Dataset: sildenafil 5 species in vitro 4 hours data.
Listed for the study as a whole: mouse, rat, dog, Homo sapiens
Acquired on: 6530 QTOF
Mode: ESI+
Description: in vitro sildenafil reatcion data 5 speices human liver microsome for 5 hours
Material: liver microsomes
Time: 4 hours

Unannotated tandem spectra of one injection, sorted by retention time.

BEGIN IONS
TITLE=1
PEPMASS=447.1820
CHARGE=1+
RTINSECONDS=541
110.098 82
119.040 139
144.071 84
206.105 105
241.099 311
248.912 165
264.105 91
269.104 999
270.105 107
283.112 130
285.100 117
286.785 80
298.132 75
303.786 86
END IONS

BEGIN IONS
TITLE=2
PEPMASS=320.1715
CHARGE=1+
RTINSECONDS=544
102.933 584
131.053 336
136.056 280
140.914 278
140.955 488
142.896 255
168.901 753
175.118 242
180.858 368
184.899 310
202.905 999
220.907 300
256.825 234
260.857 494
END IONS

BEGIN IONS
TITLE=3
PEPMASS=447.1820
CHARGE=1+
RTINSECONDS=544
108.042 93
132.055 82
157.060 91
224.076 80
225.069 68
239.052 82
253.057 79
268.105 71
269.102 999
270.102 121
285.095 294
286.103 118
297.125 112
298.136 73
END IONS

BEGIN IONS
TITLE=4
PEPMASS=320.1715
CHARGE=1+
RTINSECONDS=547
100.015 76
100.044 257
101.049 280
102.941 999
120.960 256
141.954 466
150.899 107
176.891 474
190.844 105
190.876 66
202.912 490
204.068 76
217.085 91
248.968 124
END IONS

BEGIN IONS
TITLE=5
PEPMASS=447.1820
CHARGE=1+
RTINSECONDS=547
156.054 78
213.104 79
231.122 74
240.072 154
241.108 140
264.103 85
268.126 98
269.105 999
270.106 453
283.121 83
285.101 221
292.823 101
297.135 156
298.134 153
END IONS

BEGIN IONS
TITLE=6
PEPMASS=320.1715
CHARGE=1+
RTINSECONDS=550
101.053 227
132.882 252
138.126 503
146.075 244
152.949 260
160.909 294
184.894 463
198.942 230
202.910 999
214.853 561
220.916 435
236.117 229
267.161 409
268.872 251
END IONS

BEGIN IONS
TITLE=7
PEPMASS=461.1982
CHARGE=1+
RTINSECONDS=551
100.079 147
130.058 192
160.926 134
213.082 152
241.113 120
243.079 137
268.104 169
269.111 999
270.112 113
272.818 125
281.089 115
283.124 234
285.081 106
344.828 120
END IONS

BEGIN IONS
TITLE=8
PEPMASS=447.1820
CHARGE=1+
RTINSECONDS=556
136.934 63
167.063 64
225.057 110
225.094 68
227.065 61
234.056 115
240.064 224
241.103 118
269.105 999
270.102 197
270.311 64
285.101 242
297.135 193
298.143 135
END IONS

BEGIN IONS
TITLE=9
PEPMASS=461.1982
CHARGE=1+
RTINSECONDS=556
100.105 480
101.070 613
147.067 333
185.136 999
194.113 180
201.071 341
207.031 499
216.900 159
231.845 575
253.076 257
264.187 182
269.100 570
298.142 284
333.077 163
END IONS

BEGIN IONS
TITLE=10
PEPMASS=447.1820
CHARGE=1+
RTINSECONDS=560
125.087 113
213.105 88
224.112 79
232.878 83
251.088 163
253.791 64
269.106 999
270.108 651
282.104 93
285.102 100
286.091 87
296.127 56
297.141 237
299.148 103
END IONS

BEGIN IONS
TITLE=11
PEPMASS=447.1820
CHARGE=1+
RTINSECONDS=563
120.077 487
175.087 198
240.054 206
248.890 345
269.100 999
269.173 260
270.095 496
285.090 213
286.104 254
297.130 691
317.070 220
318.049 191
320.824 364
351.804 192
END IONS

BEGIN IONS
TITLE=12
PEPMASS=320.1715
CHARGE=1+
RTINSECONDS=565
100.047 676
102.944 131
103.005 64
109.969 133
129.077 162
149.017 301
150.904 107
169.069 146
184.898 155
199.082 120
202.906 999
203.067 81
220.914 288
260.901 120
END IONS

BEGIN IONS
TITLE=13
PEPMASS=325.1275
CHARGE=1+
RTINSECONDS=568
104.983 116
113.976 173
144.925 236
146.969 86
152.895 106
153.182 125
162.929 178
202.914 999
220.910 166
221.200 55
222.921 113
235.134 367
246.878 187
316.110 57
END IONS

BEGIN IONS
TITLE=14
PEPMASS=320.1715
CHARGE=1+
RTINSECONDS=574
100.047 999
100.078 175
113.985 240
118.906 110
133.927 241
135.899 351
171.058 355
172.938 539
191.152 391
193.084 178
196.967 290
202.902 830
220.923 209
222.869 152
END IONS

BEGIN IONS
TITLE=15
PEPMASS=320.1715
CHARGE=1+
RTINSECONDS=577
100.047 524
119.087 258
125.065 104
152.917 71
182.927 116
184.897 216
184.937 60
202.906 999
203.079 74
212.893 180
218.860 65
220.916 205
232.868 231
256.850 94
END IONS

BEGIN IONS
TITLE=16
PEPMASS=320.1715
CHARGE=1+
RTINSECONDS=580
100.046 764
108.046 143
117.068 166
136.974 695
144.912 554
144.933 372
145.097 244
171.094 207
172.047 125
198.938 175
202.909 999
208.090 537
256.826 132
292.159 377
END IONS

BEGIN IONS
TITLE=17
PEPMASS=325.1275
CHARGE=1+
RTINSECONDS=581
104.992 50
105.043 120
134.896 45
145.111 52
147.894 106
152.908 151
175.121 49
176.953 99
202.905 999
203.194 50
211.885 207
212.867 50
221.085 256
244.862 205
END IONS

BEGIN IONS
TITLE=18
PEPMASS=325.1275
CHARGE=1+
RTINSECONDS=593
111.971 392
128.947 378
137.983 140
158.924 105
175.988 252
176.898 174
200.924 123
200.972 96
202.907 999
204.988 280
220.917 562
224.048 150
245.047 139
271.140 106
END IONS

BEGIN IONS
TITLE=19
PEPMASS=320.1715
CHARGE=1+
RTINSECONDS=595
100.043 404
109.068 373
112.987 414
113.113 247
118.078 325
125.050 155
131.988 209
171.062 265
188.879 378
199.847 188
202.909 999
215.865 125
220.915 144
228.878 255
END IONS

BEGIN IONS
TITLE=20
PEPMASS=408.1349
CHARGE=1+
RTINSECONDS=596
118.050 260
120.059 475
136.049 819
225.074 263
238.087 233
240.067 234
240.100 255
253.095 735
267.081 272
280.080 297
281.099 999
282.113 538
297.096 373
347.092 306
END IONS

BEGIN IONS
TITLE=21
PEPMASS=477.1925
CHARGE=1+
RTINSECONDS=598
100.094 285
118.086 352
131.044 340
268.101 537
269.102 999
270.110 605
285.093 270
297.127 622
298.148 697
299.139 387
347.118 206
351.062 294
379.107 297
390.121 265
END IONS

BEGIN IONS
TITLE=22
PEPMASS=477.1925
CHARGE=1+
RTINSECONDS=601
100.097 432
115.090 202
241.101 317
268.131 204
269.107 999
270.106 351
283.121 322
285.090 211
296.094 191
298.145 720
299.148 342
312.009 200
362.814 319
390.124 510
END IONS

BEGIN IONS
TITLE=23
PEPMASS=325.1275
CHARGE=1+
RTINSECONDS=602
138.967 200
139.008 60
157.100 200
160.985 165
162.906 198
165.917 98
174.892 67
177.053 240
178.014 97
202.911 999
202.958 89
211.045 274
219.893 494
220.915 212
END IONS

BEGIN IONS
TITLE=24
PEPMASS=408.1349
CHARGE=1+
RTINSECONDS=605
118.052 232
120.060 222
136.051 850
225.077 239
239.093 254
253.090 583
254.094 400
266.085 282
281.104 999
282.110 312
297.100 681
298.100 241
317.067 181
362.082 307
END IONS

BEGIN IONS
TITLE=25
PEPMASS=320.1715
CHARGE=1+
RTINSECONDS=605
100.050 255
105.898 38
150.059 128
150.901 214
172.070 50
182.930 128
184.025 215
184.093 54
184.900 141
202.906 999
202.965 79
203.107 51
221.040 43
260.900 383
END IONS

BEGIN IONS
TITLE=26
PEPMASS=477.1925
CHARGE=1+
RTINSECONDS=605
101.072 271
179.086 192
183.071 273
252.075 486
269.104 580
270.096 285
286.092 214
297.132 740
298.137 999
309.144 184
329.851 329
379.090 238
390.119 334
391.120 359
END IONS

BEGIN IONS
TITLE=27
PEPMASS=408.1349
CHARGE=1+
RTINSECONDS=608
136.055 714
160.052 130
208.084 135
238.089 240
252.071 162
253.104 181
264.076 173
266.082 181
279.079 204
281.102 944
282.109 179
295.119 145
297.100 999
362.087 386
END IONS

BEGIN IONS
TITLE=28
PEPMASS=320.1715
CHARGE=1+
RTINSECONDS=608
100.055 252
101.039 155
109.029 97
112.961 132
120.993 498
136.067 847
140.923 95
140.952 71
150.090 386
159.909 236
201.130 53
202.908 999
216.859 54
244.869 163
END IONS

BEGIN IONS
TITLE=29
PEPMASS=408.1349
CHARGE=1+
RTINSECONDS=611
136.052 617
223.080 213
225.077 244
237.078 148
253.108 399
254.093 325
255.098 171
266.081 345
269.071 150
281.104 777
282.113 857
297.098 999
298.096 172
362.089 548
END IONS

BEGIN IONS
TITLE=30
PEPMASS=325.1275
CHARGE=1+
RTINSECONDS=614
120.979 99
152.918 210
160.888 301
160.936 98
176.915 366
190.837 100
215.086 403
215.879 123
220.871 296
220.924 850
249.876 999
282.897 272
284.120 381
284.164 174
END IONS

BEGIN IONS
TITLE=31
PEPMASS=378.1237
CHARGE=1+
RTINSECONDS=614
108.065 257
124.017 184
133.025 244
146.074 282
152.077 185
240.068 383
241.082 377
242.077 999
243.084 166
267.092 183
269.097 151
282.892 182
284.124 221
285.098 250
END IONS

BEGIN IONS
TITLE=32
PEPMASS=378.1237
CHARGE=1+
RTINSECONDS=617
122.035 728
135.008 851
170.081 731
199.022 373
220.918 844
237.066 420
241.070 464
241.115 604
242.077 617
269.096 999
270.111 710
271.111 523
285.103 460
286.788 373
END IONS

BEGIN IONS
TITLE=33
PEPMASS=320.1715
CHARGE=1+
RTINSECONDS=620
100.052 999
111.008 148
111.038 46
118.086 73
125.052 59
136.929 81
142.961 121
145.062 120
158.098 66
160.914 69
180.914 271
182.920 175
202.908 266
204.897 70
END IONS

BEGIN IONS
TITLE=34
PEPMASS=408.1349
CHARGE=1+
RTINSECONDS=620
107.057 454
136.049 297
164.078 466
186.099 246
226.087 382
260.804 233
281.099 944
282.107 999
283.121 305
297.100 668
298.105 491
299.121 248
309.130 291
362.092 318
END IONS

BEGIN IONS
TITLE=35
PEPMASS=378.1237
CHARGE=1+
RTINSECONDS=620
152.085 644
157.065 456
168.073 358
184.069 563
198.061 404
213.075 266
241.105 999
242.093 724
249.863 387
255.082 936
269.092 642
285.100 526
317.065 437
334.056 267
END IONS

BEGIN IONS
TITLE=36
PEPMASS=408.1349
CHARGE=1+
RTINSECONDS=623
148.050 441
165.051 400
206.025 615
226.095 790
234.092 999
239.092 487
256.090 468
269.089 442
281.107 461
286.777 547
292.852 472
297.093 393
304.792 506
362.091 526
END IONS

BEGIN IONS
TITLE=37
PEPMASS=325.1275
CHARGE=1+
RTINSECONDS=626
102.941 603
127.037 859
127.878 160
129.067 562
140.950 494
151.036 236
168.090 206
192.878 196
193.004 413
202.908 999
204.909 167
220.918 692
230.934 238
232.880 153
END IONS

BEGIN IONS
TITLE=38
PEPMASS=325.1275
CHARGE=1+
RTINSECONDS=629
110.880 99
131.084 179
133.060 93
140.909 260
160.967 88
166.958 380
174.893 144
183.033 92
189.864 86
193.885 285
200.931 85
202.904 999
220.918 729
291.845 79
END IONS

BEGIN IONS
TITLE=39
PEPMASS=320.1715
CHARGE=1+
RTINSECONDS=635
100.047 999
101.050 356
110.984 120
118.920 195
122.935 229
122.965 82
125.058 810
150.958 67
162.901 443
162.962 91
190.033 76
198.926 158
202.912 629
220.920 275
END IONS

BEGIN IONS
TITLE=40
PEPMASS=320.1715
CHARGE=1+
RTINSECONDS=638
100.046 999
105.067 748
108.079 354
112.115 228
120.992 116
131.076 120
142.947 184
143.016 148
161.054 109
180.976 522
182.908 234
202.909 201
242.884 240
244.870 174
END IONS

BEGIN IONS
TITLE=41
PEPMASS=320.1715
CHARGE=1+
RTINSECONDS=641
100.047 999
108.041 281
111.080 746
112.983 418
125.071 347
126.061 233
128.063 411
140.907 237
154.910 744
156.958 454
202.914 987
215.065 174
220.924 629
222.864 624
END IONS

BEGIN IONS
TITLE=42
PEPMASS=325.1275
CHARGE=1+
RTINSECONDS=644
120.984 80
122.958 72
136.069 121
167.055 42
180.894 165
180.982 94
182.067 53
202.908 999
204.195 55
204.900 221
205.925 98
206.892 126
220.873 88
220.921 158
END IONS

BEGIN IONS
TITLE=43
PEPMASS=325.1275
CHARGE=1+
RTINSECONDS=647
107.089 464
114.919 196
120.947 332
151.013 580
156.015 443
188.906 138
192.886 396
202.909 999
202.987 108
246.821 122
246.861 401
248.151 301
264.823 239
264.871 116
END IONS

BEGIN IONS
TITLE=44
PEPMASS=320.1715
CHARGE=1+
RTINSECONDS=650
100.042 562
118.918 269
136.050 256
168.900 151
168.926 109
171.066 130
196.870 252
202.912 999
202.993 142
220.934 82
233.160 78
246.183 236
253.144 73
262.888 68
END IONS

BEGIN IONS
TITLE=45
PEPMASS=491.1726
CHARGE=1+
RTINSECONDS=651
136.058 119
267.081 340
270.078 224
281.102 999
283.110 326
287.023 177
297.098 212
309.131 578
310.143 462
311.149 204
326.715 277
329.069 238
375.103 325
376.101 145
END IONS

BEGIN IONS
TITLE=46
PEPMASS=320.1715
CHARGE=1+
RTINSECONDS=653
100.048 999
101.043 639
110.974 179
125.066 172
148.958 615
173.090 305
187.105 195
188.925 115
202.902 929
204.125 135
214.866 327
220.914 99
224.918 491
261.072 186
END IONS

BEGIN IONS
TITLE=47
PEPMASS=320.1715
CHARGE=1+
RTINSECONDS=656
100.048 278
102.966 106
106.943 230
140.962 988
143.024 155
148.840 106
152.990 164
168.088 121
172.876 158
183.928 490
184.903 432
202.913 999
215.860 212
220.916 509
END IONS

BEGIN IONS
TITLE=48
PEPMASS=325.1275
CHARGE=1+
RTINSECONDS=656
107.049 86
121.989 70
127.996 108
134.960 506
164.102 215
178.881 999
182.913 708
184.895 223
193.856 116
202.910 966
204.924 109
233.118 157
263.864 163
265.177 86
END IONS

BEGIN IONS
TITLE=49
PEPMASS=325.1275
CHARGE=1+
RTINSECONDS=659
100.930 393
101.059 593
105.071 471
111.045 212
137.062 131
140.948 999
141.007 85
180.939 317
200.920 375
202.905 139
212.887 86
216.894 202
220.144 150
222.865 441
END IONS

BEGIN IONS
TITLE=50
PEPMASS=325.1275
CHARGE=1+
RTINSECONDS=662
110.077 445
128.871 417
136.838 53
162.881 258
164.963 129
172.952 80
184.892 513
184.933 76
189.196 59
202.903 999
220.916 556
231.868 258
232.865 367
312.002 70
END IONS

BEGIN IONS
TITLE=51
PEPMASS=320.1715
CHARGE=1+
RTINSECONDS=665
100.050 999
100.094 118
101.049 135
111.078 331
117.034 590
120.888 290
122.983 72
136.928 109
150.910 224
160.910 314
171.055 162
171.114 90
202.907 272
256.821 445
END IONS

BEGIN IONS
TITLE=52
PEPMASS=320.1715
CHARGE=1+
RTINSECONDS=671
100.047 999
101.904 210
112.113 370
119.091 190
125.065 434
134.894 816
155.039 235
155.082 319
188.934 192
220.913 359
222.848 285
244.874 214
254.072 212
307.886 142
END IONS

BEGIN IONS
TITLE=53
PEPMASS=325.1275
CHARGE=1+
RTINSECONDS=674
140.102 97
160.913 317
161.109 267
164.069 139
175.883 182
176.911 128
184.907 119
192.917 111
198.916 448
199.974 96
202.907 999
220.924 87
220.955 83
246.879 160
END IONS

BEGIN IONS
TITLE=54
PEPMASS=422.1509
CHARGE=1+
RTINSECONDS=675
198.078 187
216.079 225
240.059 204
242.078 145
268.100 176
269.103 999
270.092 153
282.123 162
285.109 166
286.103 180
286.777 203
304.797 165
351.071 143
352.064 177
END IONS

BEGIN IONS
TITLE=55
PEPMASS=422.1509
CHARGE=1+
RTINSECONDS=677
120.080 238
136.060 256
161.088 150
175.015 139
212.065 272
240.069 166
241.108 618
242.070 255
267.089 200
269.103 999
285.097 614
322.045 175
351.072 154
379.107 132
END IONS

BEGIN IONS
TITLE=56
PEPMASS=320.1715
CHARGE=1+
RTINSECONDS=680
100.045 491
101.019 199
108.046 386
108.971 236
109.976 194
118.938 512
118.966 143
120.988 256
150.910 211
152.901 175
202.912 999
207.841 176
220.922 245
310.900 124
END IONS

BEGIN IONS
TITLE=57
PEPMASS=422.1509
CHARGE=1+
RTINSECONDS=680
130.067 220
160.043 380
197.043 351
211.058 250
213.109 284
220.919 330
239.099 234
241.114 337
242.081 330
269.103 999
270.108 732
285.101 859
286.102 248
322.044 235
END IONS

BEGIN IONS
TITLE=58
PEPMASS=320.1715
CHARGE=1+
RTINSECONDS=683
100.045 589
100.873 150
101.051 133
103.045 98
105.069 139
118.085 613
119.033 435
119.900 261
125.055 415
128.999 214
138.963 215
198.930 350
202.905 999
220.914 309
END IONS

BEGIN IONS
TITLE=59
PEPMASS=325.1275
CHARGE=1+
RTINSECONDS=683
110.990 189
112.888 175
131.083 131
134.100 217
134.895 752
136.871 197
140.947 316
164.873 999
178.888 123
194.883 161
201.923 170
202.921 185
220.921 465
232.860 290
END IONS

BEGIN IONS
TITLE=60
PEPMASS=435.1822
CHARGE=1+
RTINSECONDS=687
133.086 56
226.087 141
227.095 144
255.119 188
256.104 63
282.118 93
283.121 999
284.120 268
285.130 129
299.120 90
311.147 107
312.160 93
313.148 84
336.079 64
END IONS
